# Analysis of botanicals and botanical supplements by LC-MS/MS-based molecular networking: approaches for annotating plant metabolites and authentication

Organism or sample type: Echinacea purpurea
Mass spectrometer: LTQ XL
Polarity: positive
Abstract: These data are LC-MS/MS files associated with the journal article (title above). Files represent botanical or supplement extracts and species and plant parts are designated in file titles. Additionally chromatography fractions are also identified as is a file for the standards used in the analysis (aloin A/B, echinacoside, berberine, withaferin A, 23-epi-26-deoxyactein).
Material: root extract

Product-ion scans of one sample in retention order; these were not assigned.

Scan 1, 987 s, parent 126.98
108.95:100 98.92:19 84.84:10 82.98:4 80.92:4 56.95:6

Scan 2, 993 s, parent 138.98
138.97:18 120.97:100 110.86:37 97.75:11 96.90:61 94.93:20 92.99:13 80.79:13 68.89:4

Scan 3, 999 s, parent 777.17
759.31:100 758.46:9 725.39:14 719.50:8 685.34:69 684.68:13 667.22:20 645.37:10 641.43:11 601.06:8 586.68:26 584.34:17 572.49:16 470.85:9 441.39:13 435.02:16 417.14:34 269.22:10

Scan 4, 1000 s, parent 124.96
125.01:19 106.86:100 96.85:53 92.99:4 82.83:15 80.88:5 68.87:5

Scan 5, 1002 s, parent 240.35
240.19:63 222.04:27 213.12:5 212.07:5 198.90:9 194.06:13 183.04:100 182.01:13 165.15:22 155.97:22 135.03:6 134.38:12 122.92:15 108.97:62 94.93:78 84.86:8 82.94:14 80.85:14

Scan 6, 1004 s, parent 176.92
176.94:16 161.86:7 158.94:85 149.05:56 144.86:100 135.88:4 134.99:27 132.81:7 130.98:4 120.84:18 119.02:12 116.86:6 109.03:3 106.96:6 99.02:3 88.91:6

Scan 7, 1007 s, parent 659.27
641.39:100 623.25:5 567.27:67 549.35:9 541.30:31 523.32:4 449.16:3 317.21:11 225.16:4

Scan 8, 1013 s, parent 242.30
242.24:17 224.03:4 186.08:100 184.15:39 141.97:64 130.02:7 99.96:6

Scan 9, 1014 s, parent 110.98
111.02:66 99.35:13 92.92:40 90.20:100 82.84:39 68.91:26 66.92:5 54.92:4

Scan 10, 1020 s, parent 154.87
154.99:3 136.94:100 134.03:5 126.90:13 122.97:7 118.89:4 113.77:82 113.08:25 110.97:27 110.28:3 108.97:52 96.90:7 94.97:23 92.59:4 84.88:4

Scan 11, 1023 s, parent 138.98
139.04:23 121.03:100 110.94:20 97.81:11 96.94:56 94.91:15 92.97:9 78.96:4 68.78:4

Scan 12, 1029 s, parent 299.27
283.18:12 282.22:15 281.03:100 271.22:15 270.10:10 268.26:17 263.35:19 258.06:13 256.30:7 255.19:15 254.27:22 253.17:21 239.04:13 238.08:27 235.18:7 139.09:8 123.07:9 98.92:12
